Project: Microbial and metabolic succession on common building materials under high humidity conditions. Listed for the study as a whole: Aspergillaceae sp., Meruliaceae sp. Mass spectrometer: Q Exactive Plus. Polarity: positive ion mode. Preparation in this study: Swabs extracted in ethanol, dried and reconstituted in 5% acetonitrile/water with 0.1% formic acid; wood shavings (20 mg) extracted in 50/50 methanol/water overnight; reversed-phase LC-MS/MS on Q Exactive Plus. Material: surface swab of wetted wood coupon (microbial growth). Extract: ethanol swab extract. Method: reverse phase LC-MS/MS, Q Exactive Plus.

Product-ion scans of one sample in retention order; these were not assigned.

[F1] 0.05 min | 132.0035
strong (>30%): 115.964 113.964 72.937
medium (5-30%): 117.959 90.948 89.002 88.004 87.044 79.996 78.999 75.026 73.065
weak (<5%): 127.979 114.966

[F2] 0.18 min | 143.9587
strong (>30%): 103.955 84.960
medium (5-30%): 126.972 122.019 121.966 104.008 102.013 70.012 62.929 61.007 55.055
weak (<5%): 97.101 85.945 83.085

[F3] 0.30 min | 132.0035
strong (>30%): 113.964 72.937
medium (5-30%): 117.959 115.964 90.948 88.004 78.999
weak (<5%): 127.979 114.966 89.002

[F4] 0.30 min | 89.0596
strong (>30%): 72.937 72.044 70.942 70.065 61.028 56.965

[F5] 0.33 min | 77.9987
strong (>30%): 63.998 61.011
medium (5-30%): 56.965
weak (<5%): 70.923 70.563 67.210 58.027 56.908 51.504

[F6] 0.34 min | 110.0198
strong (>30%): 106.122 103.009 87.004 77.999 72.937
medium (5-30%): 105.072 104.028 101.006 100.031 98.114 90.948 68.993

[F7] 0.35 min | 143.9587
strong (>30%): 103.955 84.960
medium (5-30%): 126.972 122.019 121.966 108.961 104.009 97.101 85.945 62.929
weak (<5%): 113.964 83.086 70.013 61.007

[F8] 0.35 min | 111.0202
strong (>30%): 88.004 87.004 78.999 77.999 72.937 70.013
medium (5-30%): 98.961 90.948 89.002 82.996 70.942 68.993 61.007 56.965

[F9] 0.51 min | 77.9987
strong (>30%): 63.998
medium (5-30%): 62.990 61.011 56.965 53.407
weak (<5%): 51.535

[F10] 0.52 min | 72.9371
strong (>30%): 72.937 55.054
medium (5-30%): 64.083 62.714 59.600

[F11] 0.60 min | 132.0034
strong (>30%): 113.964 72.937
medium (5-30%): 117.959 115.964 90.948 88.004 78.999
weak (<5%): 127.979 89.002

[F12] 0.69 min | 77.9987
strong (>30%): 63.998
medium (5-30%): 61.011 56.965
weak (<5%): 75.978 72.964 57.038

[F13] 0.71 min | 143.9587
strong (>30%): 103.955 84.960
medium (5-30%): 126.972 122.019 121.966 104.009 85.945 70.013 62.929
weak (<5%): 102.013 97.101 84.937 61.007 55.054

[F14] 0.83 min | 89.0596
strong (>30%): 72.081 72.044 70.065 61.029 56.965
medium (5-30%): 72.937

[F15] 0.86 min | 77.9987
strong (>30%): 63.998 56.965
medium (5-30%): 61.011 59.915
weak (<5%): 53.191

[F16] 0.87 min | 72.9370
strong (>30%): 72.937 57.855 57.838 57.053 55.054 51.677

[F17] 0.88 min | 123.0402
strong (>30%): 79.018 70.013 61.007 56.965
medium (5-30%): 86.993 82.014 77.020 68.982
weak (<5%): 100.024 95.049 86.026

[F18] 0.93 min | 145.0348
strong (>30%): 110.009 84.960
medium (5-30%): 128.019 82.014 68.982
weak (<5%): 122.019 104.009 103.955 86.993

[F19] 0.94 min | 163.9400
strong (>30%): 82.014
medium (5-30%): 145.034 118.943 100.024 84.960
weak (<5%): 146.997 123.040 105.033 101.965 100.991 86.964 86.956 85.963 83.014

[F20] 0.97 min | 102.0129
strong (>30%): 70.013 61.007 56.965
medium (5-30%): 84.960 79.018
weak (<5%): 82.014 70.980 60.958

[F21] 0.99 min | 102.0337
strong (>30%): 70.013 61.007 56.965
medium (5-30%): 84.960 79.018
weak (<5%): 82.013 70.980 60.958

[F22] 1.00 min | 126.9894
strong (>30%): 110.009 84.960 82.014 68.982
medium (5-30%): 100.024 86.993 56.965

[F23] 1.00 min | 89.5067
strong (>30%): 56.965
medium (5-30%): 70.013 61.007
weak (<5%): 79.018 70.980 60.958

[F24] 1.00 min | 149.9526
strong (>30%): 110.009 82.014
medium (5-30%): 132.003 128.019 114.987 100.024 86.993 84.960 68.982
weak (<5%): 104.009

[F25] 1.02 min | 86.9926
strong (>30%): 56.965
medium (5-30%): 79.018 70.980 70.013 61.007

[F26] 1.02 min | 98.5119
strong (>30%): 70.013 61.007 56.965
medium (5-30%): 79.018
weak (<5%): 70.980

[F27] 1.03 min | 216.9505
strong (>30%): 192.977 174.966 173.081 155.070
medium (5-30%): 216.951 198.940 194.974 193.978 176.963 175.967 111.044 88.952 84.960 83.049

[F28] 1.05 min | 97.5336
strong (>30%): 56.965
medium (5-30%): 78.997 72.937 70.013 61.007 60.987
weak (<5%): 77.999 71.940 70.980

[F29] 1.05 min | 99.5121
strong (>30%): 70.013 61.007 56.965
medium (5-30%): 82.014 79.018 70.980

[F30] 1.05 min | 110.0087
strong (>30%): 79.018 70.013 61.007 56.965
medium (5-30%): 88.004 78.999 72.937
weak (<5%): 87.004

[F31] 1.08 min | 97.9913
strong (>30%): 56.965
medium (5-30%): 78.997 77.999 72.937 70.013 60.987
weak (<5%): 90.948 87.004 81.070 79.018 71.940 70.980

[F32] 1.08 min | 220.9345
strong (>30%): 202.972 130.008 90.977
medium (5-30%): 203.077 203.059 201.974 192.978 184.960 175.066 175.024 133.002 115.975 84.959 78.997

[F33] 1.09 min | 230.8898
strong (>30%): 208.955 190.944
medium (5-30%): 185.013 167.987 142.991 84.960 60.056
weak (<5%): 203.024 184.016 166.990 150.960 126.949 125.965

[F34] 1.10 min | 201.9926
strong (>30%): 161.012 130.008 84.960
medium (5-30%): 175.081 141.959 137.964 115.007 113.963 102.013 101.950 99.969 98.002 78.997 60.056

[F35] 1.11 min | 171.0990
strong (>30%): 130.008 112.006 88.952 84.960
medium (5-30%): 171.099 130.966 130.017 129.021 111.009 109.959 102.013 84.011 78.997 71.952

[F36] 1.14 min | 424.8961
strong (>30%): 220.934 90.977
medium (5-30%): 288.921

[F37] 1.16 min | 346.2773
strong (>30%): 286.220 75.026 60.056
medium (5-30%): 304.230 287.222 117.073 93.037
weak (<5%): 242.231 89.042

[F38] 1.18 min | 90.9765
strong (>30%): 82.014 56.965
medium (5-30%): 72.937 72.081 71.029 70.012 62.024 61.007
weak (<5%): 79.018 71.033 53.019

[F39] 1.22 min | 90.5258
strong (>30%): 56.965
medium (5-30%): 82.014 72.937 72.081 71.029 70.012 62.024 61.007

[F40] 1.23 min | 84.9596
strong (>30%): 84.960 68.049 56.965
weak (<5%): 58.065

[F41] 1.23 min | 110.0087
strong (>30%): 79.018 70.013 61.007 56.965
medium (5-30%): 88.004 87.004 86.026 78.999 77.999 77.020 72.937
weak (<5%): 90.948 83.060 69.045

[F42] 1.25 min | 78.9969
strong (>30%): 63.998 60.044 56.965
medium (5-30%): 65.044 61.011 60.056 58.505 55.412 55.394
weak (<5%): 63.070 58.998 56.024 52.453 51.474

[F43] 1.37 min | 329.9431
strong (>30%): 149.023 98.984 91.054
medium (5-30%): 294.906 208.993 185.960 140.168 75.026 74.987 69.033

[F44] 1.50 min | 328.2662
strong (>30%): 98.984 75.026
medium (5-30%): 286.218 117.073
weak (<5%): 263.907 233.035 206.994 199.988 93.037 81.033

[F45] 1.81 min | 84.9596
strong (>30%): 84.959 68.049 67.054 56.965 56.050 55.018

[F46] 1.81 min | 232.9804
strong (>30%): 217.107 194.940 173.081 155.070
medium (5-30%): 215.090 201.201 199.096 190.987 176.930 166.945 117.935 115.955 111.044 59.031

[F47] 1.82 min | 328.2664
strong (>30%): 98.984 75.026
medium (5-30%): 286.220 197.984 181.990 158.974 132.958 117.073 113.964 93.037
weak (<5%): 298.870 246.908 216.952 209.949

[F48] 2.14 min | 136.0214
strong (>30%): 136.021 73.065
medium (5-30%): 118.032 89.060 74.068

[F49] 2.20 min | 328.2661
strong (>30%): 98.984 75.026
medium (5-30%): 286.220 117.073
weak (<5%): 304.228 297.727 276.166 170.066 140.913 111.861 90.976

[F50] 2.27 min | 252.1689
strong (>30%): 149.023 120.057
medium (5-30%): 238.302 163.075 152.046 121.060 105.034 91.083 59.049
weak (<5%): 144.953 76.966 64.912

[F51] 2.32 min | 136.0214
strong (>30%): 136.021 73.065
medium (5-30%): 89.059 74.068
weak (<5%): 118.032 91.054

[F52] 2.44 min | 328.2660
strong (>30%): 98.984 75.026
medium (5-30%): 286.219 224.210 117.073 97.026 93.037
weak (<5%): 247.805 70.046 55.932

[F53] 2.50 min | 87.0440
strong (>30%): 87.044 70.065 56.965
medium (5-30%): 70.013
weak (<5%): 69.033 61.007

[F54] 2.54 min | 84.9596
strong (>30%): 84.960 75.085 67.054 67.016 56.965

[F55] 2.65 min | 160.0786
strong (>30%): 113.964
medium (5-30%): 141.958 133.065 127.979 118.032 97.969 92.052 75.026 72.937 56.942
weak (<5%): 136.042 101.950 74.042 55.935

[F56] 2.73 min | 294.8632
strong (>30%): 157.049
medium (5-30%): 235.871 158.053 133.049 129.018 115.039
weak (<5%): 208.883 111.007

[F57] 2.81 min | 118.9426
strong (>30%): 91.054
medium (5-30%): 115.964 102.013 75.026
weak (<5%): 88.004 79.018 78.998 77.023 77.005 72.937 58.065 56.943

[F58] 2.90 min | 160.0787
strong (>30%): 113.964
medium (5-30%): 141.958 133.065 127.979 118.032 97.969 92.052 75.026 72.937 56.942
weak (<5%): 128.951 96.961 55.935

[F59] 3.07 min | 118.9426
strong (>30%): 91.054
medium (5-30%): 115.964 102.013 88.004 75.026 72.937
weak (<5%): 100.957 92.057 78.997 77.023 76.025 56.965 56.942

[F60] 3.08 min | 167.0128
strong (>30%): 84.960
medium (5-30%): 149.024 126.972 125.986 111.020 105.963 73.065
weak (<5%): 149.045 142.967 125.964 124.957 108.961 107.086 59.049

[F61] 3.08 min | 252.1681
strong (>30%): 149.023 120.057
medium (5-30%): 194.941 163.075 152.047 150.027 121.061 105.033 101.059 79.990 59.049
weak (<5%): 197.970 95.855 84.960

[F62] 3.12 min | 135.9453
strong (>30%): 73.065
medium (5-30%): 89.060 74.953 74.068 72.937 56.942
weak (<5%): 118.032

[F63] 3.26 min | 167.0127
strong (>30%): 84.960
medium (5-30%): 149.044 149.023 126.972 111.020 105.963 73.065 59.049
weak (<5%): 142.967 125.986 124.956 121.101 108.961 107.085

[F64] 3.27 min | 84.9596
strong (>30%): 84.959 67.054 56.965
medium (5-30%): 63.965

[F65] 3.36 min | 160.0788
strong (>30%): 113.964
medium (5-30%): 141.958 133.065 118.032 97.969 92.052 75.026 72.937 56.942
weak (<5%): 136.042 127.979 96.961

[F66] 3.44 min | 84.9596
strong (>30%): 56.965
medium (5-30%): 84.959 67.054 57.034

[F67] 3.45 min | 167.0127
strong (>30%): 84.960
medium (5-30%): 149.023 126.972 124.956 111.020 108.961 105.963 73.065 59.049
weak (<5%): 149.953 149.045 142.966 125.986 85.945

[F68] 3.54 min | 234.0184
strong (>30%): 217.107 173.081 155.070
medium (5-30%): 199.097 189.021 111.044 100.112 83.049
weak (<5%): 194.941 101.059 72.937

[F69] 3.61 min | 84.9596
strong (>30%): 84.960 67.054 56.965
medium (5-30%): 67.016

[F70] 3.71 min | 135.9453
strong (>30%): 73.065
medium (5-30%): 89.060 74.953 74.068 72.937 56.942
weak (<5%): 118.942 118.032 90.948

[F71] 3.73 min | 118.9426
strong (>30%): 91.054
medium (5-30%): 115.964 88.004 75.026
weak (<5%): 118.943 102.013 100.112 77.023 77.005

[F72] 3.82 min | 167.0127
strong (>30%): 84.960
medium (5-30%): 149.044 149.024 126.972 111.020 105.963 73.065 59.049
weak (<5%): 142.967 125.986 124.956 113.940 108.961 103.955

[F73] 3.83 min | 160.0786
strong (>30%): 113.963
medium (5-30%): 141.958 133.064 127.979 118.032 97.969 92.052 75.026 72.937 56.942
weak (<5%): 136.042 96.961 55.935

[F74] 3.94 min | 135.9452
strong (>30%): 73.065
medium (5-30%): 118.032 89.060 74.068 72.937
weak (<5%): 118.943 74.953 56.942

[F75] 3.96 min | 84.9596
strong (>30%): 56.965
medium (5-30%): 84.959 67.054 67.017

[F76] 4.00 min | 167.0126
strong (>30%): 84.960
medium (5-30%): 149.023 142.967 126.972 124.956 111.020 108.961 105.963 73.065 59.049
weak (<5%): 149.045 125.986 85.945

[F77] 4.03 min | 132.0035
strong (>30%): 115.964 113.964 72.937
medium (5-30%): 117.959 90.948 89.002 88.004 87.044 79.996 78.999 75.026 73.065
weak (<5%): 105.070 98.961

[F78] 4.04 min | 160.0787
strong (>30%): 113.964
medium (5-30%): 141.958 133.065 127.979 118.032 97.969 92.052 75.026 72.937 56.942
weak (<5%): 136.042 96.961 74.042

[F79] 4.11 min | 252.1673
strong (>30%): 149.023 120.057
medium (5-30%): 211.928 176.035 163.076 152.047 150.026 120.938 105.034 101.059 98.984 86.022 59.049 58.960

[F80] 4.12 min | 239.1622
strong (>30%): 163.075 105.033
medium (5-30%): 149.059 59.049
weak (<5%): 164.078 162.970 129.981 103.075

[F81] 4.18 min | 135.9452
strong (>30%): 73.065
medium (5-30%): 89.060 74.953 74.068 72.937
weak (<5%): 118.032 117.091 90.948 56.942

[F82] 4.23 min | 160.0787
strong (>30%): 113.964
medium (5-30%): 141.959 133.065 127.979 118.032 97.969 92.052 75.026 72.937 56.942
weak (<5%): 128.951 96.961 55.935

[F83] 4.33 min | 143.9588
strong (>30%): 84.960
medium (5-30%): 122.019 104.009 103.955 97.101
weak (<5%): 126.972 108.961 97.065 85.945 83.085 55.054

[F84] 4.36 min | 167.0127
strong (>30%): 84.960
medium (5-30%): 149.045 149.024 142.967 126.972 125.986 111.020 105.963 73.065
weak (<5%): 125.964 124.956 121.101 113.940 59.049

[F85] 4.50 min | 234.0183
strong (>30%): 217.107 173.081 155.070
medium (5-30%): 199.097 189.021 111.044 100.112 99.961 83.049
weak (<5%): 218.111 194.941 144.994 117.971 101.060

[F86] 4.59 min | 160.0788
strong (>30%): 113.964
medium (5-30%): 141.958 133.065 127.979 118.032 97.969 92.052 75.026 72.937 56.942
weak (<5%): 136.042 55.935

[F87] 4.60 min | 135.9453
strong (>30%): 73.065
medium (5-30%): 118.032 89.060 74.068
weak (<5%): 74.953 56.942

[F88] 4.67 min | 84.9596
strong (>30%): 84.960 56.965
medium (5-30%): 67.054 67.017

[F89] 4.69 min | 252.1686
strong (>30%): 149.023 120.057
medium (5-30%): 248.942 228.865 212.038 196.868 163.075 152.046 150.057 136.854 121.060 105.034 59.049

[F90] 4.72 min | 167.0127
strong (>30%): 84.960
medium (5-30%): 149.045 149.023 126.972 105.963 73.065 59.049
weak (<5%): 142.967 125.986 125.964 124.956 111.021 108.961 85.945

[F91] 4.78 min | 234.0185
strong (>30%): 217.107 173.081 155.070
medium (5-30%): 199.096 189.021 111.044 101.059 100.112 83.049
weak (<5%): 218.111 163.005 145.966 99.960
